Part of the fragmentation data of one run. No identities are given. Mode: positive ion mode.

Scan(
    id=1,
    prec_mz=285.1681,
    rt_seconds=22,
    msms=[(104.9904,177),(120.9639,430),(134.9997,157),(142.0830,92),(155.0287,433),(165.0108,106),(173.0379,48),(179.0370,37),(184.0910,33),(186.9934,46),(201.1211,49),(202.9659,1000),(203.0061,46),(203.0594,80),(225.0308,364),(229.1006,254),(249.1460,25),(267.0911,23),(267.1219,44),(267.1925,42),(268.1169,26),(268.1439,48)]
)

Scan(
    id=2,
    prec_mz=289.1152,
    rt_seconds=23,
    msms=[(61.9984,57),(87.9762,25),(105.0030,506),(149.0182,28),(187.9923,13),(207.0129,10),(229.0628,12),(245.1239,15),(245.1329,16),(289.1148,1000)]
)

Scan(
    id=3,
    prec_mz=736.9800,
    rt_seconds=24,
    msms=[(186.9937,78),(244.9522,124),(268.9989,291),(292.9847,17),(327.0405,13),(351.0027,34),(408.9607,201),(409.0722,14),(424.9332,14),(433.0040,121),(490.9631,329),(491.1001,14),(515.0076,125),(572.9635,209),(597.0078,40),(654.9709,126),(655.3023,16),(676.8816,19),(676.9502,33),(677.0754,17),(677.1143,18),(736.9769,1000)]
)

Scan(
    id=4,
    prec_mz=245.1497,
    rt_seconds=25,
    msms=[(61.0403,69),(69.0705,146),(80.9478,122),(87.0196,21),(87.0805,20),(104.9917,92),(111.1169,66),(132.1381,21),(139.1110,300),(156.1367,93),(157.1211,93),(160.0773,22),(162.9512,43),(163.0341,24),(184.1336,42),(185.1171,50),(186.9931,36),(189.0742,63),(199.1431,77),(202.1456,23),(227.1379,201),(245.1467,1000)]
)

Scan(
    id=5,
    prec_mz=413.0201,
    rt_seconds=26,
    msms=[(104.9926,235),(128.9517,41),(135.0040,67),(157.0848,67),(166.9506,41),(167.0075,460),(186.9948,346),(249.0101,385),(249.1134,39),(262.9774,66),(268.9993,363),(301.1453,151),(314.9897,73),(315.0966,40),(330.9647,131),(331.0133,1000),(331.1047,48),(331.1429,59),(334.9601,41),(344.9844,68),(395.1274,45),(413.0156,528)]
)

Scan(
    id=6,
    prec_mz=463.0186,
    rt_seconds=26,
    msms=[(104.9903,29),(135.0013,506),(186.9980,34),(217.0096,72),(217.0530,28),(217.0815,74),(233.0398,24),(268.9992,60),(298.0669,28),(299.0088,1000),(299.0932,67),(299.1183,135),(380.9455,24),(381.0691,63),(381.0938,57),(381.1349,23),(381.1690,256),(403.0595,31),(403.1089,38),(403.1419,68),(430.0838,30),(463.0128,535)]
)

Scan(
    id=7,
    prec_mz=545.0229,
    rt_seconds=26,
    msms=[(135.0009,344),(186.9967,93),(217.0069,75),(217.0852,47),(267.1629,73),(268.9987,161),(299.0103,980),(299.1242,69),(301.1364,89),(303.1210,169),(319.0934,65),(381.0133,100),(381.0845,76),(381.1359,42),(381.1666,79),(381.1856,48),(463.0216,277),(463.0761,54),(463.1246,63),(484.9966,61),(485.1011,76),(545.0210,1000)]
)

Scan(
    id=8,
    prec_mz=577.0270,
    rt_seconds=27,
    msms=[(167.0082,194),(186.9936,166),(249.0095,133),(269.0019,428),(293.0794,128),(299.1101,270),(314.9853,112),(321.1328,888),(331.0181,404),(344.9926,211),(412.9820,107),(413.0227,172),(413.2795,152),(457.0919,153),(494.9763,244),(495.0262,354),(495.1539,362),(516.9298,160),(517.0643,132),(517.1309,209),(517.1901,103),(577.0259,1000)]
)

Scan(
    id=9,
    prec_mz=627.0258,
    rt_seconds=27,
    msms=[(135.0003,235),(186.9895,81),(269.0060,165),(299.0100,684),(299.1200,103),(301.1427,312),(303.1225,258),(347.1328,280),(347.1563,108),(349.1223,79),(381.1163,124),(463.0171,383),(463.1490,201),(484.9464,93),(544.0495,79),(545.0262,281),(545.1035,178),(566.9227,121),(566.9811,182),(567.0853,121),(567.1196,101),(627.0292,1000)]
)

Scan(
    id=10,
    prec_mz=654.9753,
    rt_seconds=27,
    msms=[(244.9555,579),(268.9877,477),(345.1437,188),(375.1907,196),(408.9666,588),(409.1556,230),(409.1718,588),(425.1336,391),(426.1322,235),(431.1379,734),(433.0017,368),(490.9661,1000),(491.1518,224),(573.2905,454),(594.9298,246),(594.9717,370),(595.0321,246),(595.0724,185),(595.1557,924),(596.1835,309),(596.2242,247),(638.1855,191)]
)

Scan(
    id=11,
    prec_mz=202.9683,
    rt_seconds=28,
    msms=[(82.9979,38),(101.0097,27),(102.0880,30),(104.9941,24),(113.0965,25),(120.9663,724),(142.0741,36),(142.1220,21),(159.0675,15),(161.0728,53),(161.0935,23),(162.0164,15),(168.1042,45),(168.1152,58),(202.9693,1000)]
)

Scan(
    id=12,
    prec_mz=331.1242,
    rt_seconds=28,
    msms=[(104.9922,974),(271.1033,1000),(331.1244,536)]
)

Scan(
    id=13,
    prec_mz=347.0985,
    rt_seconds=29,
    msms=[(120.9660,901),(287.0777,835),(311.2010,21),(329.2092,38),(347.1014,1000)]
)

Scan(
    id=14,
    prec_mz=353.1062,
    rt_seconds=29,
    msms=[(87.9774,28),(104.9925,149),(152.9642,23),(184.1071,24),(271.1023,474),(293.0867,713),(311.0956,30),(353.1076,1000)]
)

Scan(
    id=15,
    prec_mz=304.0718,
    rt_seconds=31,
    msms=[(78.0571,40),(88.1153,14),(91.0526,25),(97.0313,21),(111.1196,20),(113.0578,35),(157.0590,84),(167.1113,25),(199.1638,18),(212.2412,31),(227.1364,36),(227.1500,18),(244.1639,408),(249.1288,36),(251.1642,24),(251.2074,14),(255.1133,19),(262.9797,88),(269.2125,35),(287.1439,32),(287.2150,69),(304.0723,1000)]
)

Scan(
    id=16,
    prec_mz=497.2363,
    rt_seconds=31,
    msms=[(271.1034,1000),(369.0741,20),(437.1995,230),(439.2014,21),(459.1759,42),(461.1717,28),(497.2375,354)]
)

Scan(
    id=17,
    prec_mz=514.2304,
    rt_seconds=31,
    msms=[(288.0979,1000),(288.1563,25),(454.1772,21),(514.2288,161)]
)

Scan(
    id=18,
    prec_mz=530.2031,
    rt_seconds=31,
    msms=[(304.0717,1000),(304.1437,23),(513.3704,31),(530.2004,214)]
)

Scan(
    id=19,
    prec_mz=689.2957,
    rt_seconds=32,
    msms=[(409.1647,1000),(410.1654,29),(411.1735,29),(425.1381,98),(437.1939,199),(689.3016,188)]
)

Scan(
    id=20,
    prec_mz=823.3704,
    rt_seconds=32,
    msms=[(409.1630,491),(437.1943,1000),(823.3709,233)]
)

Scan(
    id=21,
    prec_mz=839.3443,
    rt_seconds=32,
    msms=[(425.1371,469),(453.1682,1000),(839.3454,127)]
)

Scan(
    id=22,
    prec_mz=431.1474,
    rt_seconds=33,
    msms=[(105.0677,27),(111.0401,23),(119.0839,63),(131.0050,25),(133.0637,1000),(151.0733,54),(221.0573,30),(279.1216,188),(280.1181,24),(297.1334,837),(311.0821,63),(327.0689,24),(369.0740,46),(371.0579,51),(387.1176,53),(414.1846,125),(415.2117,170),(431.1472,706)]
)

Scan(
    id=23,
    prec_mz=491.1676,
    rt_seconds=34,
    msms=[(121.0030,21),(265.1085,21),(265.1215,32),(369.0691,38),(409.1643,1000),(429.0889,24),(431.1384,44),(474.2077,31),(474.2258,31)]
)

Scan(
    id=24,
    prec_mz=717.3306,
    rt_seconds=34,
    msms=[(409.1685,24),(437.1941,1000),(438.1960,357),(439.2000,316),(453.1687,123),(717.3328,82)]
)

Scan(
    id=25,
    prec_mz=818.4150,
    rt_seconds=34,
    msms=[(119.0848,95),(135.0795,27),(267.1222,21),(281.1385,65),(387.1811,294),(404.2076,195),(415.2122,1000),(432.2383,507),(818.4155,271)]
)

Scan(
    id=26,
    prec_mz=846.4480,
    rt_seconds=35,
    msms=[(119.0850,134),(135.0800,63),(281.1387,145),(295.1183,52),(397.2025,54),(413.8961,23),(415.2121,1000),(432.2384,618),(846.4444,192)]
)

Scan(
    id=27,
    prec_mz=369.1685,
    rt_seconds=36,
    msms=[(105.0693,1000),(131.0865,41),(133.0597,82),(135.1075,83),(157.0913,45),(161.1305,68),(235.1017,164),(269.0790,408),(287.1344,452),(287.1643,60),(301.1451,864),(309.1368,125),(328.1078,258),(334.1962,65),(334.2509,260),(351.1831,67),(351.2241,266),(352.1743,267)]
)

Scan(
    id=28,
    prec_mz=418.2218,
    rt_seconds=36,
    msms=[(83.0554,15),(91.0564,37),(92.0564,16),(107.0852,23),(108.0889,18),(117.0727,16),(119.0851,561),(120.0878,474),(121.0914,177),(134.0705,17),(135.0763,57),(136.0828,61),(345.1512,24),(377.1302,16),(383.2393,31),(383.3447,37),(387.1765,32),(401.1765,24),(401.1905,28),(401.2059,64),(401.2484,36),(418.2238,1000)]
)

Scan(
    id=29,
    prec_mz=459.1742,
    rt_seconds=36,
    msms=[(119.0481,14),(119.0838,109),(120.0867,22),(131.0054,34),(135.0803,15),(143.0069,10),(155.0486,11),(235.0731,53),(285.1199,29),(301.1320,43),(301.1514,17),(325.1091,74),(377.1692,21),(397.0167,17),(415.2132,60),(441.1891,23),(441.2144,14),(442.1848,9),(442.2129,239),(442.2541,18),(457.1710,9),(459.1776,1000)]
)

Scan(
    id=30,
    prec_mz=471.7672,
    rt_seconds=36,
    msms=[(59.0630,384),(133.0879,865),(400.3237,1000)]
)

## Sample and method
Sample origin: Mus musculus
Time: 24 weeks of age
Material: plasma
Strain: C57BL/6
Treatment: control diet
Study: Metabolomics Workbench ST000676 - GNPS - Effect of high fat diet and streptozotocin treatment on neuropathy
